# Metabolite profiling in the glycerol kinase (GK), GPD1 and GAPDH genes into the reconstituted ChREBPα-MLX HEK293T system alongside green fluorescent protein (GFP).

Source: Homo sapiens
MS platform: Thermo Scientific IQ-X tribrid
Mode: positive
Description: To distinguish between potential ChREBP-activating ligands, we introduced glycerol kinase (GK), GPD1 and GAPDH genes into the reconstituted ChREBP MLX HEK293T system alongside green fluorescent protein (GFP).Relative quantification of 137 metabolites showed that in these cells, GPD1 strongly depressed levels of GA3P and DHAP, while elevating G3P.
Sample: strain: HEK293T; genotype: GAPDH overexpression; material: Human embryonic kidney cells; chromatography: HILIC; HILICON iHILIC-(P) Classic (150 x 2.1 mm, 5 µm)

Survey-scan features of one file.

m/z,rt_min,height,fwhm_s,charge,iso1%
301.117,7.23,1.0e5,6,-,-
171.055,7.23,9.9e4,6,-,-
76.039,7.23,9.0e4,13,-,-
202.071,7.23,8.9e4,12,-,-
398.169,7.23,7.9e4,8,-,-
118.050,7.23,6.8e4,6,-,-
220.082,7.25,3.9e5,9,-,-
187.108,7.25,1.3e5,6,-,-
302.081,7.28,3.8e5,6,-,-
361.209,7.28,3.3e5,8,-,-
419.133,7.28,3.2e5,5,-,-
205.119,7.28,2.7e5,6,-,-
96.056,7.28,1.7e5,7,-,-
575.143,7.30,4.9e5,4,-,-
268.104,7.30,4.7e5,6,-,-
377.123,7.30,4.5e5,6,-,-
326.031,7.30,3.7e5,7,-,-
81.045,7.30,3.5e5,12,-,-
150.059,7.30,3.2e5,7,-,-
310.057,7.30,3.0e5,4,-,-
230.096,7.30,3.0e5,6,-,-
305.048,7.30,2.9e5,6,-,-
91.052,7.30,2.8e5,12,-,-
289.238,7.30,2.5e5,20,-,-
284.080,7.30,2.5e5,7,-,-
95.061,7.30,2.5e5,7,-,-
371.316,7.30,1.6e5,4,-,-
287.147,7.33,5.6e5,6,-,-
343.165,7.33,4.9e5,6,-,-
249.156,7.33,2.7e5,9,-,-
264.143,7.38,3.7e5,7,-,-
72.056,7.38,1.6e5,10,-,-
154.059,7.40,3.6e5,7,-,-
132.478,7.40,2.2e5,12,-,-
131.678,7.40,2.0e5,10,-,-
154.017,7.40,1.9e5,7,-,-
651.319,7.42,4.6e5,6,-,-
520.249,7.42,4.0e5,6,-,-
115.050,7.42,3.4e5,15,-,-
378.116,7.42,1.8e5,7,-,-
280.092,7.45,4.5e5,10,-,-
646.282,7.45,3.1e5,6,-,-
259.207,7.45,9.2e4,7,-,-
257.020,7.45,7.5e4,6,-,-
219.134,7.47,5.0e5,10,-,-
523.199,7.47,2.0e5,6,-,-
361.088,7.50,2.8e5,10,-,-
283.110,7.50,1.6e5,9,-,-
386.169,7.52,4.0e5,6,-,-
130.063,7.55,2.8e5,6,-,-
346.047,7.57,4.7e5,4,-,-
148.053,7.60,6.3e5,10,-,-
169.058,7.60,4.7e5,9,-,-
149.058,7.62,5.7e5,10,-,-
131.034,7.62,5.5e5,7,-,-
375.199,7.62,5.4e5,9,-,-
146.607,7.62,5.2e5,7,-,-
110.071,7.62,4.8e5,15,-,-
157.080,7.62,4.4e5,12,-,-
87.055,7.64,5.6e5,10,-,-
117.074,7.64,5.5e5,10,-,-
144.982,7.64,5.5e5,10,-,-
162.113,7.64,5.5e5,12,-,-
702.073,7.67,6.5e5,6,-,-
72.081,7.67,5.7e5,9,-,-
136.062,7.67,3.9e5,13,-,-
428.037,7.72,2.7e5,5,-,-
130.086,7.72,2.4e5,5,-,-
74.096,7.72,2.1e5,6,-,-
133.074,7.72,2.1e5,15,-,-
166.028,7.72,1.9e5,5,-,-
436.139,7.72,1.8e5,5,-,-
198.089,7.72,1.2e5,5,-,-
95.060,7.72,1.2e5,18,-,-
158.154,7.72,1.0e5,6,-,-
86.060,7.74,2.6e5,6,-,-
134.081,7.74,1.2e5,15,-,-
168.044,7.74,1.1e5,6,-,-
473.120,7.77,3.1e5,8,-,-
246.145,7.77,9.1e4,7,-,-
123.057,7.77,8.9e4,15,-,-
190.119,7.79,3.3e5,9,-,-
176.056,7.79,2.1e5,7,-,-
220.082,7.79,1.2e5,12,-,-
158.045,7.79,7.5e4,7,-,-
345.214,7.79,4.7e4,9,-,-
116.034,7.82,3.7e5,9,-,-
405.210,7.82,3.1e5,10,-,-
242.078,7.82,1.2e5,10,-,-
214.012,7.82,9.0e4,7,-,-
72.044,7.84,5.0e5,9,-,-
88.039,7.84,3.8e5,9,-,-
950.711,7.84,1.9e5,9,3,88
951.156,7.84,1.7e5,9,-,-
74.024,7.84,1.0e5,7,-,-
172.153,7.84,8.4e4,20,-,-
173.092,7.84,8.0e4,13,-,-
235.994,7.84,7.1e4,4,-,-
91.052,7.84,6.9e4,9,-,-
341.219,7.84,6.3e4,12,-,-
288.119,7.84,5.2e4,7,-,-
510.159,7.84,4.9e4,7,-,-
124.052,7.84,4.5e4,15,-,-
207.124,7.84,3.9e4,12,-,-
144.066,7.87,4.7e5,9,1,10
105.068,7.87,2.5e5,7,-,-
99.055,7.87,2.1e5,16,-,-
312.025,7.87,1.9e5,7,-,-
359.193,7.87,1.5e5,9,-,-
80.050,7.87,1.5e5,7,-,-
132.071,7.87,1.2e5,9,-,-
98.060,7.87,1.1e5,7,-,-
346.048,7.87,8.9e4,7,-,-
146.118,7.87,7.4e4,12,-,-
296.051,7.87,5.8e4,6,-,-
115.050,7.87,5.7e4,10,-,-
70.037,7.87,4.4e4,7,-,-
96.044,7.87,4.3e4,12,-,-
361.101,7.89,6.1e5,7,-,-
310.114,7.89,5.2e5,7,1,15
275.053,7.89,4.2e5,7,-,-
194.085,7.89,3.7e5,9,-,-
315.159,7.89,2.9e5,6,-,-
377.204,7.89,2.9e5,6,-,-
249.108,7.89,2.5e5,7,-,-
950.821,7.89,2.5e5,12,-,-
204.087,7.89,2.2e5,7,-,-
329.194,7.89,1.7e5,6,-,-
387.153,7.89,1.7e5,6,-,-
456.201,7.89,1.7e5,6,-,-
950.598,7.89,1.5e5,7,3,180
218.114,7.89,1.3e5,6,-,-
286.151,7.89,1.3e5,6,-,-
292.103,7.89,1.1e5,6,-,-
298.097,7.89,1.1e5,9,-,-
343.165,7.89,1.0e5,6,-,-
168.066,7.89,9.5e4,16,-,-
170.093,7.89,8.7e4,7,-,-
345.128,7.89,8.3e4,4,-,-
305.135,7.89,7.9e4,6,-,-
177.124,7.89,7.8e4,13,-,-
290.241,7.89,7.5e4,6,-,-
589.283,7.89,7.4e4,6,-,-
187.127,7.89,7.3e4,15,-,-
126.055,7.89,7.2e4,9,-,-
401.215,7.89,6.5e4,7,-,-
157.074,7.89,5.5e4,7,-,-
352.093,7.89,5.5e4,7,-,-
229.097,7.89,4.7e4,7,-,-
82.065,7.89,4.4e4,6,-,-
115.063,7.89,4.0e4,10,-,-
213.094,7.89,3.9e4,7,-,-
266.124,7.92,6.3e5,6,-,-
304.162,7.92,4.5e5,6,-,-
131.082,7.92,3.5e5,6,-,-
246.181,7.92,2.5e5,9,-,-
355.235,7.92,1.9e5,7,-,-
250.051,7.92,1.7e5,7,-,-
246.080,7.92,1.6e5,7,-,-
164.055,7.92,1.5e5,6,-,-
271.104,7.92,1.1e5,6,-,-
193.998,7.92,1.1e5,6,-,-
115.123,7.92,8.5e4,23,-,-
306.076,7.92,8.0e4,14,-,-
768.123,7.92,5.5e4,6,-,-
951.492,7.92,3.9e4,12,-,-
395.162,7.94,4.4e5,18,-,-
192.033,7.94,3.4e5,12,-,-
101.060,7.94,3.1e5,8,-,-
152.049,7.94,3.0e5,8,-,-
219.098,7.94,2.2e5,10,-,-
100.076,7.94,1.5e5,11,-,-
353.124,7.94,1.2e5,9,-,-
427.107,7.99,4.4e5,11,-,-
578.227,7.99,1.7e5,8,-,-
235.634,7.99,1.6e5,11,-,-
263.054,7.99,1.3e5,26,-,-
441.177,7.99,1.1e5,11,-,-
146.027,7.99,1.0e5,24,-,-
452.188,7.99,8.8e4,11,-,-
366.025,7.99,8.4e4,9,-,-
118.061,7.99,6.2e4,6,-,-
184.091,8.02,3.2e5,8,-,-
184.058,8.02,2.7e5,8,-,-
320.037,8.02,2.1e5,8,-,-
315.143,8.02,2.0e5,12,-,-
405.096,8.02,1.8e5,9,-,-
254.019,8.02,1.7e5,9,-,-
242.060,8.02,1.6e5,6,-,-
389.122,8.02,1.6e5,8,-,-
345.106,8.02,1.3e5,6,-,-
432.017,8.02,1.1e5,8,-,-
184.101,8.02,5.7e4,14,-,-
184.109,8.02,5.0e4,12,-,-
125.000,8.04,4.7e5,14,-,-
91.784,8.04,2.2e5,9,-,-
411.166,8.04,2.2e5,11,-,-
91.786,8.04,1.8e5,8,-,-
183.417,8.04,1.6e5,9,-,-
439.976,8.04,1.5e5,12,-,-
184.733,8.04,1.4e5,11,-,-
407.116,8.04,1.4e5,8,-,-
130.061,8.04,1.4e5,11,-,-
186.053,8.04,1.2e5,11,-,-
431.119,8.04,1.2e5,8,-,-
289.977,8.04,1.1e5,15,-,-
238.045,8.04,7.5e4,9,-,-
264.055,8.04,5.5e4,18,-,-
184.097,8.07,3.1e5,11,-,-
120.102,8.07,3.0e5,20,-,-
184.054,8.07,2.6e5,14,-,-
102.091,8.07,2.2e5,15,-,-
263.050,8.07,1.5e5,18,-,-
369.119,8.07,1.3e5,6,-,-
80.974,8.07,5.5e4,11,-,-
309.130,8.09,6.4e5,9,-,-
363.077,8.09,1.2e5,9,-,-
264.048,8.09,1.1e5,23,-,-
394.043,8.09,1.0e5,8,-,-
184.039,8.09,6.3e4,15,-,-
364.073,8.12,5.8e5,8,1,6
345.035,8.12,2.1e5,6,-,-
356.087,8.12,2.0e5,6,-,-
230.186,8.12,1.9e5,9,-,-
184.094,8.12,1.6e5,15,-,-
252.108,8.12,1.4e5,8,-,-
442.051,8.12,1.1e5,9,-,-
112.051,8.12,9.6e4,8,-,-
412.042,8.12,6.7e4,6,-,-
258.984,8.12,6.3e4,8,-,-
547.139,8.12,6.0e4,6,-,-
231.098,8.14,6.8e5,8,1,9
255.065,8.14,3.3e5,8,-,-
199.017,8.14,1.4e5,8,-,-
235.093,8.14,1.3e5,15,-,-
92.037,8.14,9.6e4,56,-,-
405.198,8.14,8.7e4,6,-,-
250.998,8.14,8.5e4,6,-,-
296.117,8.17,1.5e5,12,-,-
340.028,8.17,5.7e4,11,-,-
164.092,8.17,5.3e4,9,-,-
325.044,8.19,1.4e5,8,-,-
113.071,8.19,1.2e5,8,-,-
114.055,8.19,7.6e4,73,-,-
191.066,8.22,2.9e5,8,-,-
187.071,8.22,2.4e5,8,-,-
425.045,8.22,1.8e5,8,-,-
329.219,8.22,1.5e5,9,-,-
560.079,8.22,1.1e5,6,-,-
490.226,8.22,1.0e5,8,-,-
336.123,8.22,6.8e4,6,-,-
218.114,8.22,6.7e4,15,-,-
115.087,8.22,6.6e4,8,-,-
250.051,8.22,4.7e4,6,-,-
111.092,8.22,4.4e4,15,-,-
88.112,8.25,5.3e5,15,-,-
276.119,8.25,3.7e5,8,1,12
205.082,8.25,3.6e5,9,-,-
244.166,8.25,2.1e5,20,-,-
333.177,8.25,2.1e5,8,1,13
246.080,8.25,1.6e5,11,-,-
305.080,8.25,1.3e5,6,-,-
272.172,8.25,9.5e4,14,-,-
165.113,8.25,9.4e4,9,-,-
136.590,8.25,8.4e4,12,-,-
242.043,8.25,7.4e4,6,-,-
249.064,8.25,6.0e4,6,-,-
791.155,8.27,2.3e5,7,1,24
391.194,8.27,1.5e5,9,1,17
157.097,8.27,5.2e4,13,-,-
296.065,8.27,4.9e4,13,-,-
158.081,8.27,4.6e4,13,-,-
335.064,8.27,4.3e4,9,-,-
646.045,8.30,2.3e5,9,1,20
630.071,8.30,1.3e5,9,-,-
241.031,8.30,9.5e4,10,-,-
322.107,8.30,9.5e4,9,-,-
809.012,8.30,7.0e4,6,-,-
422.037,8.32,5.3e5,7,-,-
625.116,8.32,4.9e5,9,1,18
489.115,8.32,4.5e5,7,1,15
126.055,8.32,3.9e5,9,1,5
96.044,8.32,2.2e5,7,-,-
98.060,8.32,1.6e5,10,-,-
572.069,8.32,1.5e5,9,1,38
315.059,8.32,9.8e4,7,-,-
127.039,8.32,9.3e4,7,-,-
97.028,8.32,7.4e4,9,-,-
857.081,8.32,7.0e4,6,-,-
140.071,8.32,6.5e4,13,-,-
634.086,8.32,6.1e4,6,-,-
152.021,8.32,4.9e4,10,-,-
89.115,8.32,4.3e4,20,-,-
109.028,8.32,4.1e4,7,-,-
152.025,8.32,4.0e4,7,-,-
336.141,8.34,1.4e5,7,-,-
415.123,8.34,1.4e5,7,-,-
130.086,8.34,7.2e4,79,-,-
342.079,8.34,6.7e4,7,-,-
91.013,8.34,5.8e4,7,-,-
352.093,8.34,5.7e4,20,-,-
238.092,8.34,5.4e4,10,-,-
91.015,8.34,4.8e4,7,-,-
248.032,8.34,4.5e4,26,-,-
393.145,8.34,4.1e4,6,-,-
134.081,8.37,1.5e5,9,-,-
235.093,8.37,1.4e5,10,-,-
827.082,8.37,1.1e5,6,-,-
508.172,8.37,1.1e5,9,-,-
284.053,8.37,6.9e4,10,-,-
275.039,8.37,4.0e4,10,-,-
845.151,8.39,6.7e5,6,1,17
290.021,8.39,5.9e5,9,-,-
184.065,8.39,3.4e5,24,-,-
231.989,8.39,3.3e5,9,-,-
195.017,8.39,3.1e5,7,-,-
405.069,8.39,2.6e5,6,-,-
325.103,8.39,2.4e5,8,-,-
216.015,8.39,2.2e5,9,-,-
98.071,8.39,2.1e5,8,-,-
132.079,8.39,2.1e5,18,-,-
363.188,8.39,1.8e5,7,1,15
606.146,8.39,8.5e4,8,-,-
367.079,8.39,6.6e4,9,-,-
616.076,8.39,6.4e4,12,-,-
483.046,8.39,5.6e4,6,-,-
105.769,8.39,5.6e4,6,-,-
211.232,8.39,5.2e4,7,-,-
70.457,8.39,4.6e4,6,-,-
343.113,8.39,4.0e4,6,-,-
249.999,8.42,4.9e5,9,-,-
257.042,8.42,1.7e5,9,-,-
234.025,8.42,1.7e5,9,-,-
461.035,8.42,1.3e5,9,-,-
132.083,8.42,9.5e4,17,-,-
468.079,8.42,8.1e4,6,-,-
445.062,8.42,7.7e4,8,-,-
482.199,8.42,4.1e4,8,-,-
377.099,8.42,3.9e4,7,-,-
239.032,8.44,4.2e5,9,-,-
262.104,8.44,2.9e5,18,1,11
479.247,8.44,8.5e4,8,-,-
115.063,8.44,8.1e4,14,-,-
123.044,8.44,5.8e4,9,-,-
535.096,8.44,5.0e4,6,-,-
291.119,8.47,7.2e4,6,-,-
102.066,8.47,6.4e4,15,-,-
329.194,8.47,6.2e4,9,-,-
201.111,8.47,5.1e4,5,-,-
182.191,8.47,4.5e4,26,-,-
300.085,8.47,4.5e4,6,-,-
308.092,8.50,5.4e5,17,1,14
277.140,8.50,4.7e5,8,1,11
274.092,8.50,4.2e5,6,1,12
112.051,8.50,3.4e5,8,-,-
83.060,8.50,2.5e5,12,-,-
292.103,8.50,2.1e5,6,-,-
260.136,8.50,1.6e5,8,-,-
282.119,8.50,1.5e5,8,-,-
347.168,8.50,1.2e5,8,-,-
172.072,8.50,6.6e4,11,-,-
318.178,8.50,6.5e4,8,-,-
321.130,8.50,6.5e4,5,-,-
127.050,8.50,4.1e4,76,-,-
221.077,8.52,3.1e5,8,1,9
131.118,8.52,9.1e4,15,-,-
401.062,8.52,4.8e4,6,-,-
231.027,8.52,4.3e4,6,-,-
180.087,8.52,4.0e4,15,-,-
416.861,8.55,2.0e5,6,-,-
196.961,8.55,1.5e5,5,-,-
349.055,8.55,9.6e4,8,1,21
400.902,8.55,8.9e4,6,-,-
173.021,8.55,8.3e4,11,-,-
414.885,8.55,7.3e4,8,-,-
137.046,8.55,5.5e4,8,-,-
418.205,8.55,5.3e4,9,-,-
336.895,8.55,5.3e4,6,-,-
203.007,8.55,4.6e4,15,-,-
98.984,8.57,4.4e5,8,-,-
248.088,8.57,3.7e5,11,1,9
379.129,8.57,1.9e5,11,1,17
305.081,8.57,1.2e5,9,-,-
261.120,8.57,8.3e4,9,-,-
244.093,8.57,6.0e4,9,-,-
631.978,8.57,4.3e4,8,-,-
279.048,8.60,2.6e5,8,-,-
198.098,8.60,2.5e5,9,-,-
102.128,8.60,1.9e5,17,-,-
645.961,8.60,9.0e4,8,-,-
639.074,8.60,6.3e4,8,-,-
107.008,8.60,5.4e4,9,-,-
451.241,8.60,4.4e4,9,-,-
107.011,8.60,4.1e4,6,-,-
373.031,8.60,3.9e4,6,-,-
209.059,8.62,6.4e5,8,1,7
855.067,8.62,5.2e5,8,1,26
233.042,8.62,1.2e5,9,-,-
239.070,8.62,1.0e5,9,-,-
311.091,8.62,5.7e4,6,-,-
